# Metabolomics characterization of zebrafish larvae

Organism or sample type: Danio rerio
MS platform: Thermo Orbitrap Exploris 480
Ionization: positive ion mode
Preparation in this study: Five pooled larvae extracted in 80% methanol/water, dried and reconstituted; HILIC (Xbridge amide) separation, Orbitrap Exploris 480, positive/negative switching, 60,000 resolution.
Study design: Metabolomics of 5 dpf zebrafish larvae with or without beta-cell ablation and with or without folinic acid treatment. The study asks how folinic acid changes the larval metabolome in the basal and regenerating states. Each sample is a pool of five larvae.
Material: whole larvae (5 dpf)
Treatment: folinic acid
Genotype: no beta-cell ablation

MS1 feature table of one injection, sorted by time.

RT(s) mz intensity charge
430 359.124 8.8e4 -
430 177.078 8.5e4 -
430 253.118 8.3e4 -
430 821.227 8.1e4 -
430 786.164 7.7e4 -
430 85.028 7.0e4 -
430 257.128 7.0e4 -
431 243.101 6.1e5 -
431 249.115 5.5e5 -
431 167.048 2.8e5 -
431 358.136 2.3e5 -
431 174.113 2.0e5 -
431 198.038 1.2e5 -
431 822.228 1.2e5 -
431 564.230 1.2e5 -
431 493.130 7.7e4 -
432 176.055 4.1e5 -
432 378.134 3.1e5 -
432 273.145 2.8e5 -
432 263.087 2.5e5 -
432 555.824 2.5e5 2
432 76.088 2.3e5 -
432 260.161 2.2e5 -
432 279.157 1.8e5 -
432 205.120 1.8e5 -
432 794.166 1.7e5 -
432 205.071 1.6e5 -
432 391.158 1.4e5 -
432 552.106 1.2e5 -
432 252.073 1.2e5 -
432 452.286 1.1e5 -
432 74.024 1.0e5 -
432 134.045 9.9e4 -
432 85.029 9.6e4 -
432 159.113 9.4e4 -
432 255.029 8.0e4 -
432 288.065 7.8e4 -
432 134.056 5.3e5 -
432 475.240 5.0e5 -
432 319.100 4.8e5 -
432 374.131 3.3e5 1
432 302.121 3.3e5 -
432 206.066 3.0e5 -
432 301.089 3.0e5 -
432 122.093 2.9e5 -
432 384.115 2.5e5 -
432 156.032 2.3e5 -
432 175.108 2.3e5 -
432 355.012 2.1e5 -
432 215.018 2.1e5 -
432 318.166 2.0e5 -
432 360.126 1.8e5 -
432 377.242 1.7e5 -
432 233.150 1.6e5 -
432 457.112 1.5e5 -
432 327.130 1.4e5 -
432 302.211 1.4e5 -
432 478.157 1.3e5 -
432 346.198 1.2e5 -
432 117.030 1.2e5 -
432 304.114 1.2e5 -
432 318.097 9.7e4 -
432 178.059 9.2e4 -
432 318.123 8.5e4 -
432 112.051 7.6e4 -
433 141.066 5.9e5 -
433 311.124 5.0e5 -
433 229.105 3.8e5 -
433 555.278 2.1e5 -
433 363.126 2.0e5 -
433 197.078 1.9e5 -
433 530.246 1.5e5 -
433 802.383 1.5e5 -
433 332.182 1.3e5 -
433 346.090 1.3e5 -
433 367.127 1.1e5 -
433 304.010 1.1e5 -
433 501.230 1.0e5 -
433 548.816 9.3e4 -
433 362.223 8.8e4 -
433 241.085 8.0e4 -
434 458.225 4.6e5 1
434 305.098 4.4e5 1
434 378.205 4.3e5 -
434 678.342 4.2e5 -
434 213.123 3.5e5 -
434 390.187 3.3e5 -
434 160.133 3.1e5 -
434 788.367 2.9e5 1
434 461.224 2.9e5 -
434 473.224 2.3e5 -
434 344.182 1.8e5 -
434 372.151 1.7e5 -
434 546.277 1.7e5 -
434 279.101 1.5e5 -
434 401.060 1.4e5 -
434 677.338 1.3e5 -
434 842.426 1.2e5 -
434 557.151 1.2e5 -
434 377.202 1.1e5 -
434 343.160 1.1e5 -
434 565.138 1.1e5 -
434 334.161 9.3e4 -
434 184.125 8.9e4 -
434 435.608 7.6e4 -
434 377.142 7.4e4 -
434 467.306 7.4e4 -
434 138.055 4.1e5 -
434 304.137 4.1e5 -
434 274.176 3.9e5 -
434 310.113 3.6e5 -
434 703.168 3.4e5 -
434 556.261 2.8e5 1
434 274.092 1.9e5 -
434 292.125 1.8e5 -
434 587.267 1.6e5 1
434 550.241 1.3e5 -
434 292.103 1.2e5 -
434 287.138 1.2e5 -
434 376.172 1.1e5 -
434 523.164 1.1e5 -
434 702.166 1.0e5 -
434 604.283 9.4e4 -
434 375.115 9.1e4 -
434 420.162 9.1e4 -
434 120.078 8.7e4 -
434 333.116 8.6e4 -
434 273.123 8.1e4 -
434 590.184 7.9e4 -
435 121.081 4.2e5 -
435 551.245 3.7e5 -
435 358.197 3.1e5 1
435 362.193 2.8e5 -
435 190.107 2.6e5 -
435 85.076 2.5e5 -
435 75.076 2.4e5 -
435 187.108 1.8e5 -
435 361.082 1.6e5 -
435 725.169 1.3e5 -
435 146.075 1.1e5 -
435 210.062 1.0e5 -
435 346.111 8.3e4 -
435 215.103 8.2e4 -
435 590.267 7.8e4 -
435 419.200 7.5e4 -
435 731.181 7.5e4 -
435 365.094 7.5e4 -
436 186.076 6.6e5 1
436 625.115 4.1e5 1
436 383.122 3.7e5 -
436 176.031 3.4e5 -
436 394.140 3.1e5 -
436 213.111 3.1e5 -
436 414.127 3.0e5 1
436 336.135 2.9e5 -
436 627.135 2.6e5 -
436 393.137 2.4e5 -
436 117.068 2.0e5 -
436 723.152 1.9e5 -
436 184.027 1.9e5 -
436 398.141 1.9e5 -
436 195.100 1.9e5 -
436 630.072 1.6e5 -
436 245.113 1.5e5 -
436 343.198 1.3e5 -
436 213.160 1.3e5 -
436 191.042 1.2e5 -
436 645.164 1.0e5 -
436 170.092 9.7e4 -
436 302.171 9.0e4 -
436 418.129 8.7e4 -
436 195.997 8.2e4 -
436 297.032 7.9e4 -
436 144.066 7.8e4 -
436 453.235 3.2e5 -
436 173.021 3.1e5 -
436 227.103 1.9e5 -
436 532.261 1.3e5 -
436 297.108 1.1e5 -
437 205.101 5.2e5 1
437 379.181 5.1e5 -
437 615.155 5.1e5 1
437 324.059 4.8e5 -
437 174.015 4.1e5 -
437 276.144 3.8e5 -
437 98.984 3.6e5 -
437 265.085 2.4e5 -
437 335.064 2.3e5 -
437 176.113 2.1e5 -
437 204.098 1.7e5 -
437 432.085 1.5e5 -
437 134.118 1.3e5 -
437 284.080 1.2e5 -
437 260.087 1.2e5 -
437 272.160 1.1e5 -
437 452.231 1.1e5 -
437 231.097 8.2e4 -
437 471.149 7.7e4 -
437 203.103 7.0e4 -
438 343.098 7.0e5 -
438 299.100 5.3e5 -
438 227.167 4.6e5 -
438 176.092 3.1e5 -
438 375.187 3.0e5 -
438 349.054 2.2e5 -
438 689.299 2.1e5 -
438 262.086 1.7e5 -
438 414.235 1.6e5 -
438 432.209 1.6e5 -
438 269.161 1.5e5 -
438 378.177 1.3e5 -
438 330.073 1.3e5 -
438 415.058 1.3e5 -
438 676.287 1.2e5 -
438 427.061 1.2e5 -
438 398.204 1.2e5 -
438 213.054 1.1e5 -
438 361.172 1.1e5 -
438 362.073 1.1e5 -
438 273.102 8.8e4 -
438 226.163 8.2e4 -
438 186.059 6.3e5 -
438 318.105 4.7e5 -
438 243.080 4.6e5 -
438 363.076 4.4e5 -
438 326.208 4.3e5 1
438 246.145 4.1e5 -
438 212.114 4.1e5 -
438 143.081 3.3e5 -
438 327.106 2.9e5 -
438 547.103 2.6e5 -
438 359.073 2.4e5 -
438 174.124 2.4e5 -
438 641.225 2.3e5 -
438 168.036 2.1e5 -
438 322.107 2.0e5 -
438 80.280 1.6e5 -
438 268.104 1.5e5 -
438 342.094 1.2e5 -
438 114.091 1.1e5 -
438 628.199 9.7e4 -
438 303.105 9.4e4 -
438 325.043 8.5e4 -
438 433.060 7.7e4 -
439 531.149 6.8e5 -
439 519.127 6.6e5 1
439 79.024 1.2e5 -
439 489.135 1.2e5 -
439 742.185 1.1e5 -
439 90.091 9.4e4 -
439 730.163 9.2e4 -
439 326.108 8.7e4 -
439 203.007 8.6e4 -
439 233.059 7.4e4 -
440 743.188 6.2e5 -
440 445.061 3.2e5 -
440 530.145 1.9e5 -
440 151.064 1.5e5 -
440 303.092 1.5e5 -
440 179.049 1.0e5 -
440 194.033 6.3e5 -
440 234.025 6.2e5 -
440 149.058 5.0e5 -
440 675.284 4.1e5 -
440 249.999 4.0e5 -
440 194.118 3.8e5 -
440 162.112 3.2e5 -
440 475.144 2.7e5 -
440 88.052 2.1e5 -
440 106.062 2.0e5 -
440 405.068 1.9e5 -
440 231.988 1.9e5 -
440 576.146 1.8e5 -
440 290.021 1.7e5 -
440 570.133 1.6e5 -
440 246.207 1.3e5 -
440 461.035 1.3e5 -
440 122.081 1.0e5 -
440 155.154 9.8e4 -
440 320.144 9.2e4 -
441 175.071 4.3e5 -
441 216.014 4.1e5 -
441 245.161 4.0e5 -
441 845.150 3.5e5 -
441 90.055 2.5e5 -
441 262.129 2.3e5 -
441 364.107 1.6e5 -
441 155.081 1.3e5 -
441 230.095 1.1e5 -
442 469.130 3.4e5 -
442 430.041 2.0e5 -
442 246.054 1.8e5 -
442 122.996 1.7e5 -
442 455.225 1.4e5 -
442 344.058 1.2e5 -
442 414.140 1.1e5 -
442 639.073 5.4e5 -
442 725.219 3.9e5 -
442 533.113 2.9e5 -
442 624.258 2.0e5 -
442 276.071 1.9e5 -
442 537.168 1.7e5 -
442 817.325 1.6e5 -
442 194.045 1.2e5 -
443 584.089 4.3e5 -
443 818.329 4.0e5 -
443 625.219 3.3e5 -
443 325.129 2.8e5 -
443 601.134 2.6e5 -
443 846.571 1.9e5 -
443 123.980 1.7e5 -
444 76.038 6.9e5 -
444 182.109 5.9e5 -
444 135.088 5.6e5 -
444 605.285 5.3e5 -
444 705.260 5.3e5 -
444 105.035 4.4e5 -
444 731.179 4.4e5 -
444 300.136 3.5e5 -
444 105.037 3.3e5 -
444 704.256 2.5e5 -
444 76.037 2.4e5 -
444 267.125 1.9e5 -
444 239.117 1.2e5 -
444 342.105 6.8e5 -
444 406.160 3.1e5 -
444 285.136 2.9e5 -
444 135.085 2.8e5 -
444 228.115 2.6e5 -
444 360.140 2.2e5 -
444 604.282 1.9e5 -
444 373.171 1.9e5 -
444 252.054 1.8e5 -
444 238.038 1.7e5 -
444 75.787 1.7e5 -
444 346.160 1.6e5 -
444 491.198 1.6e5 -
444 562.199 1.6e5 -
444 146.980 1.6e5 -
444 442.052 1.5e5 -
444 341.102 1.5e5 -
444 376.172 1.4e5 -
444 332.184 1.1e5 -
445 263.087 4.9e5 -
445 244.137 4.8e5 -
445 324.059 3.7e5 -
445 353.106 3.3e5 -
445 369.100 2.2e5 -
445 350.120 2.0e5 -
445 288.141 1.5e5 -
445 245.077 1.5e5 -
445 598.068 1.5e5 -
445 424.097 1.5e5 -
445 477.183 1.3e5 -
445 187.126 9.1e4 -
445 74.024 9.1e4 -
446 285.085 7.0e5 -
446 289.144 6.1e5 -
446 139.055 5.1e5 -
446 433.060 4.9e5 -
446 249.108 4.0e5 -
446 771.130 3.6e5 -
446 811.146 3.1e5 -
446 398.204 2.7e5 -
446 247.057 2.5e5 -
446 191.093 2.1e5 -
446 422.037 1.9e5 -
446 286.099 1.8e5 -
446 116.034 1.7e5 -
446 486.126 1.6e5 -
446 720.316 1.4e5 -
446 522.073 1.4e5 -
446 227.103 1.3e5 -
446 770.127 1.0e5 -
446 340.081 1.0e5 -
446 317.166 9.3e4 -
446 177.033 9.0e4 -
447 276.119 5.5e5 -
447 289.157 5.4e5 -
447 416.048 4.9e5 -
447 88.039 4.5e5 -
447 248.088 4.2e5 -
447 184.044 3.5e5 -
447 219.005 3.5e5 -
447 379.084 3.5e5 -
447 744.083 3.3e5 -
447 268.069 3.2e5 -
447 336.127 2.5e5 -
447 237.016 2.2e5 -
447 171.096 2.1e5 -
447 306.076 1.8e5 -
447 249.072 1.8e5 -
447 153.085 1.6e5 -
447 318.096 1.4e5 -
447 174.112 1.3e5 -
447 545.148 1.3e5 -
447 198.027 1.3e5 -
447 348.083 1.2e5 -
447 606.085 1.1e5 -
447 109.028 9.9e4 -
